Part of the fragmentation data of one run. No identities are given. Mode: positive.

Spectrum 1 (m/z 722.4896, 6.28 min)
| m/z | rel. int. |
|---|---|
| 496.261 | 26 |
| 551.331 | 62 |
| 552.330 | 41 |
| 581.684 | 21 |
| 607.394 | 108 |
| 663.459 | 220 |
| 664.458 | 68 |
| 665.462 | 24 |
| 685.434 | 999 |
| 685.829 | 27 |
| 686.441 | 214 |
| 703.434 | 26 |

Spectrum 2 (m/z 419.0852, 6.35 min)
| m/z | rel. int. |
|---|---|
| 80.947 | 999 |
| 82.004 | 53 |
| 90.976 | 147 |
| 108.046 | 204 |
| 135.009 | 130 |
| 149.025 | 107 |
| 153.043 | 137 |
| 184.888 | 80 |
| 190.908 | 140 |
| 193.085 | 77 |
| 213.004 | 90 |
| 213.044 | 84 |
| 214.901 | 74 |
| 266.931 | 120 |
| 269.853 | 94 |
| 280.020 | 100 |
| 316.304 | 117 |
| 326.032 | 60 |
| 360.190 | 137 |
| 365.279 | 84 |
| 370.753 | 104 |
| 379.223 | 74 |
| 382.782 | 57 |
| 417.284 | 57 |
| 417.348 | 117 |
| 419.089 | 929 |

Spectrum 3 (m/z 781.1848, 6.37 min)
| m/z | rel. int. |
|---|---|
| 216.923 | 32 |
| 242.851 | 35 |
| 261.048 | 44 |
| 267.004 | 60 |
| 270.801 | 35 |
| 281.044 | 33 |
| 282.061 | 51 |
| 283.835 | 40 |
| 284.820 | 52 |
| 284.912 | 30 |
| 299.000 | 36 |
| 299.062 | 44 |
| 299.088 | 33 |
| 306.895 | 40 |
| 315.196 | 31 |
| 344.779 | 35 |
| 355.073 | 48 |
| 356.067 | 36 |
| 357.071 | 71 |
| 359.023 | 34 |
| 371.099 | 106 |
| 372.107 | 40 |
| 373.116 | 52 |
| 374.106 | 31 |
| 400.739 | 46 |
| 440.710 | 32 |
| 487.430 | 34 |
| 519.094 | 31 |
| 567.730 | 31 |
| 579.140 | 40 |
| 614.974 | 33 |
| 635.280 | 42 |
| 664.468 | 45 |
| 689.576 | 33 |
| 732.791 | 31 |
| 781.185 | 999 |

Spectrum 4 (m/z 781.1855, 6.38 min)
| m/z | rel. int. |
|---|---|
| 162.014 | 18 |
| 214.985 | 19 |
| 223.067 | 19 |
| 281.049 | 36 |
| 283.046 | 18 |
| 286.016 | 19 |
| 297.081 | 23 |
| 298.072 | 21 |
| 298.977 | 21 |
| 299.061 | 31 |
| 300.061 | 20 |
| 301.044 | 24 |
| 343.771 | 17 |
| 355.067 | 66 |
| 357.081 | 20 |
| 371.112 | 87 |
| 372.108 | 58 |
| 373.096 | 65 |
| 390.105 | 25 |
| 401.011 | 24 |
| 415.034 | 20 |
| 429.088 | 18 |
| 430.091 | 29 |
| 505.068 | 33 |
| 505.114 | 30 |
| 520.124 | 17 |
| 546.632 | 20 |
| 551.356 | 30 |
| 613.671 | 30 |
| 648.561 | 19 |
| 687.386 | 23 |
| 743.218 | 25 |
| 743.589 | 18 |
| 779.025 | 19 |
| 779.596 | 23 |
| 781.187 | 999 |

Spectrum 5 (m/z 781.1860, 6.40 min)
| m/z | rel. int. |
|---|---|
| 90.961 | 28 |
| 107.966 | 35 |
| 115.090 | 29 |
| 216.928 | 41 |
| 223.063 | 33 |
| 266.017 | 28 |
| 266.778 | 44 |
| 281.224 | 30 |
| 284.811 | 49 |
| 299.142 | 28 |
| 301.061 | 28 |
| 342.778 | 46 |
| 353.268 | 34 |
| 355.064 | 28 |
| 358.764 | 37 |
| 359.023 | 35 |
| 371.104 | 47 |
| 372.067 | 34 |
| 372.101 | 91 |
| 373.103 | 69 |
| 374.103 | 63 |
| 410.892 | 31 |
| 412.763 | 28 |
| 431.080 | 36 |
| 446.127 | 36 |
| 465.120 | 29 |
| 495.136 | 30 |
| 503.108 | 54 |
| 510.751 | 31 |
| 512.335 | 29 |
| 517.276 | 32 |
| 564.982 | 35 |
| 714.976 | 37 |
| 754.373 | 33 |
| 778.541 | 38 |
| 781.187 | 999 |

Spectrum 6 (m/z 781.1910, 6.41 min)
| m/z | rel. int. |
|---|---|
| 101.072 | 51 |
| 116.105 | 106 |
| 188.152 | 51 |
| 190.904 | 106 |
| 226.961 | 65 |
| 264.846 | 51 |
| 280.821 | 44 |
| 281.043 | 44 |
| 281.138 | 50 |
| 305.043 | 67 |
| 355.069 | 44 |
| 361.032 | 109 |
| 371.103 | 59 |
| 372.102 | 140 |
| 412.754 | 65 |
| 443.719 | 44 |
| 444.727 | 42 |
| 445.136 | 61 |
| 447.113 | 106 |
| 448.135 | 42 |
| 461.686 | 42 |
| 470.362 | 47 |
| 493.382 | 51 |
| 521.143 | 50 |
| 590.549 | 50 |
| 591.023 | 56 |
| 600.048 | 59 |
| 604.691 | 72 |
| 616.101 | 42 |
| 630.061 | 72 |
| 662.629 | 56 |
| 663.808 | 50 |
| 685.028 | 44 |
| 717.187 | 59 |
| 767.558 | 44 |
| 781.188 | 999 |

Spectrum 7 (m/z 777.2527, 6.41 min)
| m/z | rel. int. |
|---|---|
| 80.947 | 202 |
| 113.075 | 250 |
| 115.084 | 202 |
| 154.030 | 170 |
| 280.900 | 260 |
| 281.057 | 186 |
| 282.057 | 159 |
| 284.931 | 144 |
| 285.017 | 149 |
| 297.080 | 457 |
| 342.777 | 144 |
| 344.785 | 250 |
| 355.067 | 914 |
| 371.107 | 999 |
| 373.089 | 335 |
| 373.813 | 154 |
| 407.958 | 191 |
| 429.082 | 298 |
| 438.675 | 175 |
| 440.150 | 165 |
| 442.700 | 175 |
| 445.121 | 473 |
| 503.108 | 170 |
| 504.118 | 213 |
| 555.300 | 170 |
| 555.851 | 159 |
| 570.867 | 239 |
| 571.768 | 186 |
| 612.428 | 149 |
| 620.202 | 149 |
| 651.848 | 165 |
| 661.264 | 165 |
| 672.667 | 159 |
| 730.844 | 149 |
| 775.201 | 175 |
| 775.359 | 159 |

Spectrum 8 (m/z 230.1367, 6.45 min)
| m/z | rel. int. |
|---|---|
| 80.948 | 202 |
| 90.972 | 104 |
| 94.061 | 207 |
| 108.044 | 999 |
| 109.047 | 471 |
| 135.960 | 140 |
| 148.088 | 269 |
| 153.036 | 285 |
| 157.031 | 238 |
| 157.987 | 161 |
| 165.967 | 192 |
| 166.966 | 176 |
| 170.076 | 181 |
| 172.085 | 207 |
| 173.156 | 166 |
| 182.890 | 285 |
| 184.167 | 155 |
| 184.890 | 512 |
| 186.183 | 98 |
| 188.054 | 93 |
| 190.904 | 647 |
| 199.107 | 140 |
| 203.128 | 186 |
| 208.906 | 176 |
| 211.130 | 321 |
| 212.132 | 98 |

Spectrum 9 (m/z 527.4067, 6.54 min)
| m/z | rel. int. |
|---|---|
| 80.947 | 90 |
| 82.945 | 81 |
| 133.980 | 109 |
| 177.165 | 87 |
| 184.893 | 121 |
| 188.993 | 53 |
| 190.903 | 999 |
| 190.992 | 56 |
| 191.032 | 99 |
| 199.113 | 105 |
| 208.911 | 118 |
| 209.061 | 112 |
| 220.958 | 109 |
| 256.871 | 96 |
| 284.806 | 96 |
| 284.905 | 96 |
| 298.810 | 121 |
| 318.960 | 74 |
| 356.903 | 59 |
| 357.227 | 74 |
| 361.797 | 74 |
| 391.138 | 109 |
| 411.173 | 53 |
| 411.234 | 90 |
| 411.771 | 90 |
| 416.392 | 136 |
| 489.780 | 71 |
| 504.979 | 96 |
| 524.524 | 68 |
| 524.593 | 65 |
| 525.263 | 93 |
| 525.436 | 93 |
| 527.403 | 537 |

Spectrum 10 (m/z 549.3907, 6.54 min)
| m/z | rel. int. |
|---|---|
| 90.959 | 589 |
| 140.074 | 871 |
| 172.036 | 691 |
| 195.972 | 819 |
| 196.867 | 717 |
| 249.138 | 999 |
| 256.819 | 974 |
| 311.303 | 461 |
| 323.146 | 487 |
| 323.802 | 896 |
| 343.791 | 410 |
| 349.157 | 666 |
| 422.726 | 846 |
| 426.346 | 794 |
| 459.050 | 589 |
| 486.408 | 564 |
| 546.463 | 896 |
| 546.497 | 871 |
| 547.457 | 564 |

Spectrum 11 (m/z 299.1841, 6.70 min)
| m/z | rel. int. |
|---|---|
| 107.059 | 66 |
| 181.993 | 64 |
| 205.999 | 93 |
| 207.172 | 80 |
| 230.886 | 85 |
| 231.095 | 69 |
| 237.191 | 82 |
| 240.240 | 85 |
| 253.169 | 117 |
| 297.164 | 61 |
| 297.244 | 82 |
| 297.296 | 98 |
| 299.183 | 999 |

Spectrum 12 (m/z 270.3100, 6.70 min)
| m/z | rel. int. |
|---|---|
| 82.028 | 297 |
| 160.956 | 523 |
| 171.994 | 381 |
| 186.221 | 999 |

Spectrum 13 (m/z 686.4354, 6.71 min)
| m/z | rel. int. |
|---|---|
| 80.946 | 70 |
| 82.944 | 106 |
| 154.987 | 89 |
| 158.974 | 86 |
| 187.992 | 81 |
| 190.901 | 122 |
| 190.917 | 120 |
| 207.099 | 114 |
| 216.920 | 72 |
| 223.022 | 136 |
| 280.079 | 97 |
| 290.830 | 100 |
| 309.025 | 89 |
| 347.039 | 75 |
| 352.925 | 86 |
| 354.009 | 78 |
| 358.824 | 72 |
| 366.804 | 97 |
| 381.147 | 81 |
| 396.830 | 111 |
| 397.202 | 83 |
| 403.099 | 81 |
| 406.861 | 97 |
| 419.223 | 95 |
| 432.872 | 75 |
| 478.267 | 81 |
| 519.185 | 78 |
| 544.109 | 120 |
| 569.708 | 97 |
| 619.563 | 103 |
| 624.316 | 114 |
| 683.481 | 97 |
| 683.617 | 150 |
| 684.427 | 89 |
| 684.466 | 78 |
| 686.438 | 999 |

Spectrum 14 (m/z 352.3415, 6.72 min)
| m/z | rel. int. |
|---|---|
| 75.025 | 71 |
| 91.056 | 76 |
| 98.106 | 76 |
| 99.062 | 60 |
| 105.075 | 60 |
| 113.076 | 71 |
| 125.120 | 99 |
| 127.094 | 126 |
| 158.958 | 87 |
| 161.134 | 96 |
| 163.072 | 69 |
| 189.169 | 57 |
| 198.168 | 117 |
| 200.189 | 64 |
| 203.183 | 89 |
| 223.031 | 71 |
| 231.139 | 119 |
| 251.274 | 60 |
| 259.239 | 85 |
| 281.265 | 64 |
| 284.915 | 108 |
| 287.278 | 62 |
| 292.137 | 73 |
| 300.284 | 71 |
| 303.372 | 60 |
| 307.101 | 85 |
| 309.088 | 78 |
| 311.317 | 69 |
| 315.189 | 76 |
| 327.979 | 69 |
| 329.323 | 999 |
| 330.326 | 119 |
| 331.339 | 85 |
| 338.259 | 69 |
| 350.222 | 82 |
| 352.337 | 415 |

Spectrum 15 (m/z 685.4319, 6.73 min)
| m/z | rel. int. |
|---|---|
| 145.900 | 65 |
| 197.078 | 53 |
| 198.859 | 67 |
| 226.954 | 93 |
| 239.154 | 63 |
| 240.980 | 40 |
| 248.863 | 72 |
| 308.136 | 78 |
| 328.992 | 53 |
| 339.191 | 53 |
| 349.827 | 48 |
| 352.834 | 48 |
| 352.908 | 74 |
| 354.946 | 70 |
| 361.873 | 65 |
| 362.939 | 126 |
| 371.777 | 61 |
| 402.728 | 55 |
| 417.777 | 63 |
| 417.927 | 44 |
| 449.957 | 51 |
| 452.945 | 61 |
| 464.859 | 76 |
| 511.376 | 63 |
| 518.822 | 59 |
| 521.416 | 82 |
| 531.419 | 59 |
| 553.766 | 51 |
| 560.505 | 51 |
| 646.232 | 42 |
| 666.772 | 63 |
| 682.501 | 91 |
| 682.994 | 65 |
| 683.206 | 70 |
| 683.371 | 70 |
| 685.438 | 999 |

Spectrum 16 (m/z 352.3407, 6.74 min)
| m/z | rel. int. |
|---|---|
| 75.025 | 84 |
| 75.044 | 89 |
| 80.949 | 262 |
| 82.943 | 184 |
| 83.084 | 87 |
| 90.984 | 87 |
| 93.035 | 184 |
| 101.077 | 120 |
| 105.065 | 70 |
| 119.089 | 198 |
| 133.101 | 89 |
| 137.100 | 100 |
| 141.119 | 95 |
| 145.105 | 165 |
| 147.116 | 81 |
| 155.128 | 103 |
| 181.086 | 89 |
| 183.968 | 81 |
| 189.172 | 181 |
| 190.905 | 100 |
| 195.208 | 95 |
| 203.172 | 114 |
| 218.922 | 98 |
| 226.083 | 92 |
| 232.187 | 103 |
| 283.899 | 75 |
| 294.083 | 73 |
| 308.319 | 100 |
| 311.320 | 89 |
| 329.321 | 999 |
| 330.335 | 327 |
| 331.321 | 131 |
| 345.975 | 81 |
| 347.328 | 145 |
| 350.274 | 98 |
| 352.343 | 564 |

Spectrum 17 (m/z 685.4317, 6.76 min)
| m/z | rel. int. |
|---|---|
| 81.028 | 41 |
| 96.922 | 45 |
| 116.122 | 69 |
| 175.035 | 69 |
| 190.898 | 56 |
| 190.923 | 37 |
| 191.903 | 39 |
| 196.848 | 58 |
| 201.074 | 84 |
| 242.847 | 51 |
| 269.844 | 56 |
| 272.203 | 52 |
| 284.810 | 45 |
| 299.117 | 39 |
| 330.915 | 58 |
| 342.786 | 60 |
| 351.832 | 69 |
| 356.835 | 45 |
| 358.821 | 41 |
| 410.677 | 37 |
| 430.903 | 41 |
| 451.343 | 60 |
| 481.148 | 62 |
| 515.143 | 64 |
| 515.983 | 43 |
| 517.016 | 41 |
| 552.347 | 54 |
| 557.264 | 67 |
| 595.854 | 49 |
| 638.135 | 60 |
| 659.149 | 43 |
| 665.471 | 41 |
| 667.448 | 47 |
| 683.445 | 140 |
| 683.577 | 62 |
| 685.439 | 999 |

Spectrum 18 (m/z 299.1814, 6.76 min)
| m/z | rel. int. |
|---|---|
| 90.977 | 42 |
| 110.103 | 92 |
| 155.188 | 87 |
| 193.144 | 49 |
| 233.042 | 69 |
| 233.898 | 62 |
| 299.185 | 999 |

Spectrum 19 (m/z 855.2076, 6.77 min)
| m/z | rel. int. |
|---|---|
| 224.068 | 86 |
| 269.823 | 61 |
| 269.983 | 66 |
| 270.783 | 53 |
| 283.969 | 63 |
| 284.810 | 85 |
| 285.008 | 113 |
| 297.087 | 60 |
| 298.076 | 118 |
| 299.063 | 198 |
| 299.094 | 71 |
| 354.904 | 53 |
| 355.032 | 57 |
| 355.067 | 175 |
| 356.076 | 123 |
| 357.062 | 130 |
| 358.070 | 86 |
| 371.087 | 158 |
| 372.108 | 185 |
| 373.104 | 128 |
| 376.105 | 55 |
| 417.030 | 57 |
| 431.088 | 75 |
| 432.080 | 66 |
| 445.115 | 55 |
| 447.122 | 80 |
| 449.116 | 75 |
| 518.661 | 61 |
| 519.262 | 83 |
| 524.964 | 58 |
| 564.763 | 66 |
| 589.044 | 53 |
| 599.714 | 60 |
| 851.568 | 90 |
| 852.470 | 85 |
| 855.206 | 999 |

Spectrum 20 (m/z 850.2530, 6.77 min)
| m/z | rel. int. |
|---|---|
| 80.950 | 77 |
| 140.070 | 103 |
| 216.922 | 79 |
| 223.064 | 228 |
| 225.038 | 185 |
| 242.092 | 89 |
| 278.803 | 86 |
| 281.049 | 130 |
| 283.066 | 103 |
| 297.088 | 106 |
| 297.125 | 82 |
| 299.053 | 204 |
| 324.993 | 82 |
| 341.025 | 113 |
| 342.016 | 137 |
| 355.067 | 776 |
| 356.075 | 243 |
| 359.023 | 72 |
| 360.023 | 96 |
| 371.104 | 999 |
| 372.102 | 262 |
| 373.106 | 91 |
| 374.111 | 163 |
| 429.087 | 233 |
| 430.095 | 199 |
| 445.122 | 307 |
| 447.122 | 103 |
| 452.004 | 84 |
| 486.015 | 89 |
| 491.421 | 101 |
| 503.107 | 113 |
| 587.816 | 79 |
| 607.945 | 79 |
| 650.036 | 72 |
| 815.210 | 84 |
| 847.636 | 79 |

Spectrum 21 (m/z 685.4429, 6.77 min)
| m/z | rel. int. |
|---|---|
| 128.930 | 743 |
| 136.053 | 999 |
| 174.138 | 558 |
| 175.133 | 465 |
| 190.902 | 372 |
| 284.913 | 627 |
| 298.118 | 581 |
| 345.148 | 581 |
| 349.076 | 465 |
| 352.893 | 441 |
| 355.077 | 697 |
| 388.246 | 465 |
| 390.871 | 604 |
| 395.846 | 488 |
| 402.118 | 558 |
| 420.909 | 767 |
| 422.861 | 674 |
| 425.856 | 999 |
| 460.995 | 395 |
| 467.865 | 906 |
| 490.799 | 441 |
| 521.264 | 581 |
| 564.414 | 511 |
| 566.296 | 488 |
| 604.020 | 767 |
| 606.999 | 674 |
| 608.482 | 465 |
| 609.399 | 604 |
| 622.992 | 418 |
| 630.246 | 465 |
| 642.980 | 720 |
| 643.171 | 627 |
| 645.939 | 674 |
| 649.444 | 511 |
| 682.543 | 418 |

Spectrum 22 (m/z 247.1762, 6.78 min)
| m/z | rel. int. |
|---|---|
| 80.933 | 26 |
| 80.947 | 102 |
| 123.079 | 44 |
| 124.087 | 999 |
| 125.090 | 98 |
| 126.054 | 32 |
| 148.087 | 59 |
| 149.099 | 49 |
| 165.120 | 45 |
| 189.115 | 67 |
| 191.066 | 33 |
| 206.142 | 31 |
| 222.862 | 22 |
| 247.174 | 141 |

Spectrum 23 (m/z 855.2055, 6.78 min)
| m/z | rel. int. |
|---|---|
| 87.974 | 50 |
| 216.073 | 55 |
| 240.100 | 51 |
| 297.082 | 62 |
| 299.092 | 52 |
| 300.056 | 52 |
| 316.871 | 60 |
| 344.875 | 58 |
| 355.071 | 181 |
| 356.066 | 88 |
| 356.896 | 58 |
| 357.083 | 77 |
| 358.060 | 74 |
| 359.016 | 54 |
| 371.101 | 81 |
| 372.103 | 111 |
| 373.098 | 180 |
| 382.899 | 57 |
| 400.843 | 69 |
| 431.092 | 61 |
| 446.126 | 82 |
| 447.124 | 62 |
| 448.126 | 60 |
| 449.106 | 65 |
| 480.777 | 54 |
| 503.766 | 57 |
| 505.099 | 64 |
| 515.904 | 78 |
| 520.036 | 50 |
| 520.795 | 52 |
| 521.138 | 77 |
| 523.101 | 69 |
| 687.433 | 51 |
| 817.215 | 60 |
| 851.585 | 51 |
| 855.205 | 999 |

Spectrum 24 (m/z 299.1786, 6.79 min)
| m/z | rel. int. |
|---|---|
| 115.970 | 999 |
| 122.937 | 737 |
| 168.996 | 856 |
| 184.888 | 428 |
| 253.178 | 785 |
| 256.290 | 595 |

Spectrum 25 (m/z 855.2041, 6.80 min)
| m/z | rel. int. |
|---|---|
| 179.065 | 76 |
| 187.010 | 63 |
| 226.043 | 110 |
| 248.858 | 72 |
| 268.967 | 59 |
| 286.095 | 67 |
| 298.940 | 74 |
| 300.069 | 82 |
| 326.899 | 67 |
| 341.019 | 94 |
| 351.243 | 86 |
| 352.819 | 96 |
| 354.842 | 61 |
| 355.073 | 125 |
| 356.070 | 65 |
| 359.023 | 102 |
| 371.111 | 129 |
| 372.103 | 123 |
| 375.095 | 61 |
| 379.170 | 63 |
| 399.254 | 72 |
| 429.086 | 118 |
| 431.085 | 92 |
| 431.163 | 67 |
| 446.807 | 78 |
| 447.129 | 74 |
| 503.254 | 78 |
| 515.317 | 106 |
| 519.241 | 90 |
| 521.278 | 76 |
| 653.957 | 63 |
| 704.040 | 65 |
| 735.761 | 76 |
| 767.816 | 63 |
| 818.208 | 121 |
| 855.209 | 999 |

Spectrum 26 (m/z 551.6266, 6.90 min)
| m/z | rel. int. |
|---|---|
| 80.947 | 122 |
| 148.932 | 79 |
| 200.855 | 64 |
| 208.911 | 149 |
| 216.924 | 67 |
| 221.145 | 91 |
| 224.051 | 82 |
| 226.954 | 107 |
| 255.225 | 85 |
| 281.294 | 116 |
| 295.318 | 64 |
| 298.356 | 119 |
| 310.824 | 76 |
| 337.040 | 61 |
| 340.276 | 70 |
| 372.981 | 79 |
| 386.773 | 97 |
| 389.191 | 58 |
| 389.781 | 91 |
| 424.201 | 79 |
| 424.907 | 82 |
| 447.972 | 82 |
| 453.731 | 82 |
| 505.081 | 122 |
| 536.621 | 73 |
| 547.015 | 58 |
| 548.470 | 91 |
| 549.443 | 91 |
| 551.632 | 999 |

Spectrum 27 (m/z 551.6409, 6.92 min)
| m/z | rel. int. |
|---|---|
| 126.975 | 472 |
| 135.927 | 554 |
| 138.906 | 270 |
| 156.041 | 351 |
| 156.991 | 364 |
| 170.026 | 432 |
| 195.978 | 419 |
| 196.861 | 324 |
| 216.919 | 999 |
| 254.832 | 580 |
| 270.239 | 311 |
| 298.345 | 958 |
| 327.346 | 500 |
| 329.166 | 270 |
| 364.876 | 324 |
| 379.195 | 446 |
| 381.798 | 432 |
| 382.296 | 405 |
| 383.142 | 405 |
| 388.758 | 338 |
| 391.759 | 351 |
| 407.237 | 391 |
| 425.185 | 338 |
| 428.312 | 391 |
| 432.757 | 446 |
| 437.182 | 338 |
| 449.200 | 311 |
| 468.962 | 311 |
| 490.328 | 311 |
| 490.810 | 446 |
| 518.220 | 486 |
| 522.236 | 297 |
| 548.479 | 351 |
| 548.629 | 338 |
| 549.324 | 338 |
| 549.423 | 391 |

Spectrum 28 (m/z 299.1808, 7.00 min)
| m/z | rel. int. |
|---|---|
| 82.945 | 377 |
| 90.976 | 328 |
| 96.922 | 377 |
| 115.964 | 622 |
| 131.087 | 377 |
| 162.011 | 295 |
| 184.890 | 999 |
| 198.180 | 524 |
| 199.074 | 491 |
| 230.985 | 590 |
| 253.169 | 393 |

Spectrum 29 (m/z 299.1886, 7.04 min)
| m/z | rel. int. |
|---|---|
| 82.943 | 39 |
| 90.977 | 76 |
| 158.965 | 37 |
| 162.894 | 72 |
| 172.983 | 78 |
| 184.187 | 41 |
| 184.882 | 76 |
| 190.899 | 39 |
| 211.070 | 80 |
| 252.860 | 68 |
| 253.179 | 84 |
| 255.134 | 35 |
| 299.186 | 999 |

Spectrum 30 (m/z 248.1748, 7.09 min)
| m/z | rel. int. |
|---|---|
| 80.947 | 145 |
| 104.006 | 25 |
| 124.087 | 999 |
| 125.089 | 115 |
| 206.144 | 36 |
| 207.109 | 24 |

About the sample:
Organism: Homo sapiens
Acquired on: maXis
Preparation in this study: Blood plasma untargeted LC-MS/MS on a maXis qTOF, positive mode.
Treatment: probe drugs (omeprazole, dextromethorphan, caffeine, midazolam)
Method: LC-MS/MS positive mode maXis
Time: 030 min after dosing
Material: blood plasma
Clinical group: after antibiotics
Title: INN - Drug Metabolism Blood
